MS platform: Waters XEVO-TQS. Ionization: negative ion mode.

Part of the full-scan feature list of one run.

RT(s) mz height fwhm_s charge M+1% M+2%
16 180.471 1.8e6 11 - - -
24 172.148 7.5e6 50 - - -
24 172.276 3.5e6 47 - - -
26 172.212 5.7e6 37 - - -
26 171.444 5.6e6 29 - - -
26 171.380 3.6e6 34 - - -
26 61.515 2.1e6 16 - - -
29 172.020 1.0e7 37 - - -
29 171.892 9.8e6 40 - - -
29 171.764 9.7e6 21 - - -
29 172.084 8.7e6 18 - - -
29 171.956 8.7e6 34 - - -
29 171.700 7.6e6 45 - - -
29 171.636 6.4e6 40 - - -
29 171.508 5.1e6 45 - - -
29 158.960 4.2e6 37 - - -
29 158.832 2.8e6 42 - - -
32 171.828 8.4e6 40 - - -
32 158.896 3.4e6 37 - - -
32 158.639 3.3e6 34 - - -
32 159.024 2.7e6 61 - - -
34 450.237 1.9e7 11 - - -
34 450.302 1.8e7 11 - - -
34 450.045 1.7e7 11 - - -
34 255.566 1.5e7 21 - - -
34 179.895 1.0e7 11 - - -
34 179.639 9.1e6 11 - - -
34 180.343 8.4e6 11 - - -
34 477.955 7.6e6 24 - - -
34 478.339 7.1e6 26 - - -
34 478.531 6.9e6 18 - - -
34 450.814 6.5e6 11 - - -
34 477.827 6.0e6 13 - - -
34 450.878 5.5e6 11 - - -
34 93.144 4.8e6 29 - - -
34 479.043 4.0e6 21 - - -
34 178.422 3.7e6 37 - - -
34 367.083 3.6e6 16 - - -
34 477.635 2.8e6 37 - - -
34 367.147 2.5e6 18 - - -
34 479.171 2.3e6 29 - - -
34 151.533 1.9e6 66 - - -
34 241.034 1.9e6 21 - - -
37 150.445 4.0e6 21 - - -
37 151.661 3.1e6 29 - - -
37 159.088 2.5e6 45 - - -
37 159.152 2.3e6 40 - - -
40 165.490 1.3e8 11 - - -
40 165.554 1.3e8 11 - - -
40 165.746 1.3e8 8 - - -
40 165.810 1.3e8 8 - - -
40 165.874 1.3e8 11 - - -
40 165.938 1.3e8 8 - - -
40 166.002 1.3e8 8 - - -
40 166.066 1.3e8 11 - - -
40 166.130 1.3e8 11 - - -
40 166.194 1.3e8 11 - - -
40 166.258 1.3e8 11 - - -
40 165.618 1.3e8 8 - - -
40 165.682 1.3e8 11 - - -
40 283.286 6.7e7 11 - - -
40 283.222 6.7e7 11 - - -
40 283.158 6.6e7 11 - - -
40 283.094 6.2e7 11 - - -
40 283.030 6.2e7 11 - - -
40 283.350 6.0e7 11 - - -
40 282.902 5.7e7 11 - - -
40 282.966 5.6e7 11 - - -
40 283.414 5.5e7 11 - - -
40 282.838 5.2e7 11 - - -
40 282.774 5.1e7 11 - - -
40 283.478 5.1e7 11 - - -
40 283.542 4.6e7 11 - - -
40 282.710 3.9e7 11 - - -
40 283.606 3.0e7 11 - - -
40 282.646 2.9e7 11 - - -
40 283.670 1.8e7 11 - - -
40 280.981 1.5e7 16 - - -
40 284.246 1.5e7 16 - - -
40 281.237 1.4e7 8 - - -
40 283.862 1.4e7 13 - - -
40 281.430 1.4e7 13 - - -
40 284.118 1.4e7 13 - - -
40 284.054 1.3e7 13 - - -
40 281.365 1.2e7 13 - - -
40 283.734 1.2e7 13 - - -
40 284.182 1.2e7 13 - - -
40 283.926 1.2e7 13 - - -
40 283.798 1.1e7 11 - - -
40 280.789 1.1e7 13 - - -
40 283.990 1.1e7 13 - - -
40 284.310 1.0e7 13 - - -
40 282.582 9.9e6 11 - - -
40 284.502 9.1e6 18 - - -
40 284.438 8.5e6 11 - - -
40 284.374 8.3e6 13 - - -
40 169.011 5.4e6 18 - - -
40 158.768 2.9e6 53 - - -
40 134.951 2.6e6 24 - - -
40 265.105 2.6e6 18 - - -
40 169.267 2.6e6 29 - - -
40 135.911 2.6e6 74 - - -
40 135.079 2.4e6 18 - - -
40 169.139 2.3e6 34 - - -
40 134.887 2.2e6 29 - - -
40 135.655 2.1e6 24 - - -
42 254.990 5.6e7 16 - - -
42 255.054 5.1e7 18 - - -
42 255.118 5.1e7 16 - - -
42 254.926 4.9e7 16 - - -
42 254.862 4.8e7 11 - - -
42 255.182 4.6e7 11 - - -
42 255.246 4.5e7 16 - - -
42 254.798 4.3e7 11 - - -
42 254.734 3.7e7 11 - - -
42 255.374 3.7e7 11 - - -
42 255.310 3.5e7 16 - - -
42 255.438 3.3e7 16 - - -
42 254.670 2.7e7 11 - - -
42 255.502 2.4e7 18 - - -
42 255.630 1.2e7 11 - - -
42 254.606 1.1e7 16 - - -
42 256.270 1.0e7 11 - - -
42 256.142 1.0e7 11 - - -
42 256.206 9.6e6 16 - - -
42 256.398 8.9e6 11 - - -
42 256.014 8.7e6 11 - - -
42 255.758 8.6e6 11 - - -
42 256.078 8.5e6 16 - - -
42 255.822 8.3e6 13 - - -
42 255.694 8.0e6 16 - - -
42 255.950 7.7e6 18 - - -
42 256.334 7.3e6 16 - - -
42 255.886 7.0e6 21 - - -
42 227.142 6.4e6 24 - - -
42 256.526 5.6e6 16 - - -
42 311.070 3.6e6 18 - - -
42 158.703 3.6e6 34 - - -
42 227.206 3.2e6 34 - - -
42 146.667 3.1e6 53 - - -
42 136.616 3.1e6 29 - - -
42 226.822 2.6e6 24 - - -
42 311.262 2.2e6 26 - - -
42 172.404 2.1e6 55 - - -
42 296.986 1.9e6 16 - - -
45 269.138 3.1e6 32 - - -
45 134.823 2.4e6 13 - - -
45 293.145 2.3e6 29 - - -
45 216.450 2.1e6 11 - - -
45 136.040 1.9e6 34 - - -
45 266.769 1.8e6 53 - - -
47 171.572 5.8e6 50 - - -
47 172.340 3.9e6 40 - - -
47 240.906 2.0e6 21 - - -
50 151.853 3.2e6 16 - - -
53 62.027 8.0e6 179 - - -
53 61.707 5.8e6 190 - - -
53 114.656 2.6e6 13 - - -
53 173.172 2.5e6 26 - - -
53 168.947 2.3e6 55 - - -
55 170.996 3.3e6 16 - - -
55 152.237 2.6e6 113 - - -
55 241.098 2.1e6 21 - - -
55 269.202 1.9e6 32 - - -
58 62.155 8.2e6 61 - - -
58 62.283 4.9e6 174 - - -
58 147.115 3.4e6 45 - - -
58 498.311 2.2e6 32 - - -
58 499.079 2.1e6 58 - - -
58 367.211 1.8e6 13 - - -
58 451.710 1.7e6 37 - - -
61 62.091 7.6e6 393 - - -
61 61.771 5.9e6 248 - - -
63 264.977 2.0e6 53 - - -
63 125.988 2.0e6 18 - - -
63 267.218 1.9e6 26 - - -
63 171.060 1.7e6 37 - - -
66 232.711 2.3e6 58 - - -
66 233.031 1.8e6 16 - - -
69 498.887 3.0e6 45 - - -
69 449.597 2.8e6 97 - - -
71 479.171 1.9e6 42 - - -
71 498.375 1.8e6 32 - - -
74 156.783 2.1e6 53 - - -
74 137.256 2.1e6 24 - - -
74 241.162 2.0e6 26 - - -
74 115.232 1.9e6 37 - - -
74 479.427 1.7e6 69 - - -
76 146.987 3.2e6 47 - - -
76 146.795 2.7e6 55 - - -
76 479.363 2.3e6 69 - - -
76 121.186 2.0e6 37 - - -
79 264.849 2.7e6 32 - - -
79 479.491 2.6e6 16 - - -
79 147.179 2.5e6 74 - - -
79 88.790 2.4e6 45 - - -
79 123.619 1.8e6 37 - - -
79 478.915 1.8e6 79 - - -
79 156.975 1.8e6 18 - - -
79 170.612 1.7e6 13 - - -
82 498.183 2.2e6 24 - - -
84 137.960 2.5e6 18 - - -
84 499.143 2.3e6 63 - - -
84 119.073 1.8e6 42 - - -
87 264.913 1.8e6 76 - - -
90 498.439 3.0e6 37 - - -
90 89.046 2.4e6 97 - - -
90 159.088 2.2e6 26 - - -
90 123.939 2.0e6 40 - - -
92 152.109 2.8e6 45 - - -
92 136.616 1.8e6 11 - - -
95 137.128 2.4e6 21 - - -
98 59.402 2.5e6 37 - - -
98 267.089 2.2e6 47 - - -
98 233.224 2.2e6 13 - - -
98 151.725 1.9e6 53 - - -
100 266.769 2.0e6 92 - - -
100 268.690 1.9e6 37 - - -
100 266.961 1.7e6 32 - - -
103 217.283 4.1e6 79 - - -
103 123.875 2.0e6 74 - - -
103 92.695 1.9e6 71 - - -
103 422.392 1.8e6 47 - - -
105 478.851 3.1e6 21 - - -
105 284.438 2.2e6 29 - - -
108 266.577 3.1e6 42 - - -
108 477.635 2.4e6 42 - - -
108 172.532 2.3e6 55 - - -
108 116.704 1.9e6 55 - - -
108 265.169 1.8e6 26 - - -
108 152.301 1.8e6 66 - - -
108 293.209 1.8e6 18 - - -
111 61.643 6.3e6 84 - - -
111 283.926 2.2e6 55 - - -
111 284.118 1.8e6 53 - - -
113 164.529 3.1e6 16 - - -
113 160.816 2.4e6 13 - - -
113 173.108 2.4e6 34 - - -
113 170.612 1.9e6 45 - - -
113 478.979 1.7e6 63 - - -
116 151.469 3.5e6 13 - - -
116 170.932 2.3e6 79 - - -
116 451.710 2.1e6 13 - - -
116 421.688 1.9e6 24 - - -
119 255.886 3.9e6 18 - - -
119 123.683 2.1e6 26 - - -
119 169.011 2.0e6 53 - - -
119 232.967 2.0e6 63 - - -
121 116.961 2.7e6 26 - - -
121 146.475 1.8e6 63 - - -
121 267.154 1.8e6 50 - - -
121 146.539 1.8e6 74 - - -
121 269.202 1.7e6 71 - - -
121 451.646 1.7e6 58 - - -
121 92.631 1.7e6 55 - - -
124 146.731 3.2e6 42 - - -
124 233.096 2.0e6 82 - - -
127 498.375 2.3e6 50 - - -
129 479.043 2.0e6 18 - - -
129 171.060 1.9e6 61 - - -
129 499.079 1.8e6 29 - - -
132 119.009 2.5e6 45 - - -
134 478.851 2.0e6 18 - - -
134 169.203 1.8e6 13 - - -
134 114.528 1.7e6 79 - - -
137 61.579 4.7e6 182 - - -
137 256.526 2.0e6 116 - - -
137 479.235 2.0e6 13 - - -
140 61.835 6.5e6 211 - - -
140 498.887 2.6e6 58 - - -
140 157.039 2.1e6 53 - - -
140 88.662 1.9e6 42 - - -
142 499.143 2.3e6 24 - - -
142 137.960 1.8e6 47 - - -
145 146.859 2.5e6 18 - - -
145 157.103 2.5e6 111 - - -
145 147.051 2.4e6 34 - - -
145 269.138 2.3e6 63 - - -
145 147.244 2.3e6 47 - - -
145 284.246 2.2e6 53 - - -
145 232.903 2.2e6 42 - - -
145 89.110 1.8e6 55 - - -
148 137.000 2.3e6 87 - - -
148 93.336 2.1e6 34 - - -
148 88.918 1.9e6 129 - - -
150 267.025 1.9e6 24 - - -
153 201.214 1.9e6 26 - - -
153 227.014 1.9e6 11 - - -
153 136.744 1.8e6 121 - - -
156 121.058 2.3e6 26 - - -
156 117.089 2.1e6 34 - - -
158 125.860 2.1e6 45 - - -
161 284.438 1.9e6 29 - - -
161 267.089 1.8e6 37 - - -
163 284.182 1.8e6 76 - - -
166 136.680 2.9e6 32 - - -
166 136.808 2.1e6 113 - - -
166 168.947 1.8e6 76 - - -
169 168.627 2.2e6 16 - - -
169 216.386 2.1e6 32 - - -
169 156.719 2.0e6 34 - - -
171 146.539 2.1e6 16 - - -
174 169.011 1.8e6 82 - - -
177 478.659 1.9e6 24 - - -
177 88.726 1.9e6 132 - - -
177 123.939 1.9e6 76 - - -
179 232.775 2.0e6 29 - - -
179 268.946 1.8e6 50 - - -
184 141.225 6.4e6 113 - - -
184 61.515 3.2e6 16 - - -
187 62.347 2.4e6 137 - - -
187 136.744 2.0e6 26 - - -
187 499.079 2.0e6 24 - - -
192 451.198 2.6e6 16 - - -
195 88.598 2.0e6 18 - - -
195 115.168 1.8e6 58 - - -
195 478.723 1.7e6 40 - - -
198 141.289 4.6e6 97 - - -
198 137.064 2.0e6 166 - - -
200 179.575 3.7e6 29 - - -
200 151.789 2.4e6 21 - - -
200 283.798 2.0e6 37 - - -
203 141.353 3.5e6 16 - - -
203 88.790 2.4e6 47 - - -
203 92.952 2.3e6 50 - - -
203 88.982 1.9e6 84 - - -
203 123.747 1.8e6 55 - - -
206 89.174 2.2e6 192 - - -
206 88.854 1.9e6 76 - - -
206 140.457 1.9e6 29 - - -
208 61.899 8.5e6 184 - - -
208 59.402 2.1e6 79 - - -
211 94.808 2.0e6 42 - - -
213 256.334 2.7e6 11 - - -
213 180.407 2.0e6 24 - - -
216 89.110 2.6e6 37 - - -
216 93.016 1.7e6 42 - - -
216 255.822 1.7e6 121 - - -
219 233.096 2.3e6 32 - - -
221 255.630 3.1e6 16 - - -
221 156.783 1.9e6 13 - - -
221 255.886 1.9e6 50 - - -
224 267.089 2.3e6 40 - - -
224 451.646 1.8e6 45 - - -
224 266.705 1.7e6 21 - - -
227 88.662 2.4e6 24 - - -
227 136.040 2.0e6 34 - - -
232 157.167 2.0e6 18 - - -
232 128.101 1.9e6 18 - - -
232 266.833 1.8e6 18 - - -
235 267.025 1.9e6 45 - - -
235 124.003 1.7e6 32 - - -
237 157.039 2.6e6 18 - - -
237 114.784 2.4e6 97 - - -
240 164.786 4.8e6 103 - - -
240 146.603 2.5e6 34 - - -
240 121.122 2.3e6 45 - - -
240 119.137 1.8e6 66 - - -
242 120.866 3.1e6 32 - - -
242 264.657 1.9e6 26 - - -
242 498.759 1.7e6 55 - - -
245 366.891 2.4e6 18 - - -
245 168.755 2.2e6 18 - - -
248 164.658 4.9e6 29 - - -
250 266.641 1.7e6 24 - - -
253 164.593 4.4e6 34 - - -
253 93.016 1.9e6 34 - - -
253 499.143 1.9e6 18 - - -
253 135.719 1.9e6 21 - - -
253 136.808 1.8e6 13 - - -
256 146.923 4.8e6 11 - - -
256 120.738 2.3e6 26 - - -
256 120.674 2.0e6 45 - - -
256 123.811 1.9e6 18 - - -
258 140.713 5.5e6 61 - - -
258 146.667 2.7e6 21 - - -
258 137.256 1.7e6 37 - - -
258 266.833 1.7e6 47 - - -
261 137.192 1.8e6 113 - - -
264 136.936 2.5e6 74 - - -
264 118.945 2.2e6 124 - - -
264 498.311 1.9e6 21 - - -
266 62.219 6.4e6 58 - - -
266 165.170 5.2e6 119 - - -
266 164.722 4.3e6 61 - - -
266 147.244 3.3e6 29 - - -
266 498.695 2.1e6 11 - - -
266 119.201 2.0e6 34 - - -
269 232.967 2.5e6 11 - - -
269 341.029 2.5e6 42 - - -
269 140.457 1.9e6 37 - - -
269 127.973 1.8e6 82 - - -
269 181.239 1.8e6 13 - - -
271 147.115 3.2e6 29 - - -
271 340.965 2.1e6 34 - - -
274 255.950 2.0e6 142 - - -
277 478.083 4.1e6 11 - - -
277 256.206 1.7e6 82 - - -
279 116.897 2.0e6 66 - - -
279 146.539 1.8e6 69 - - -
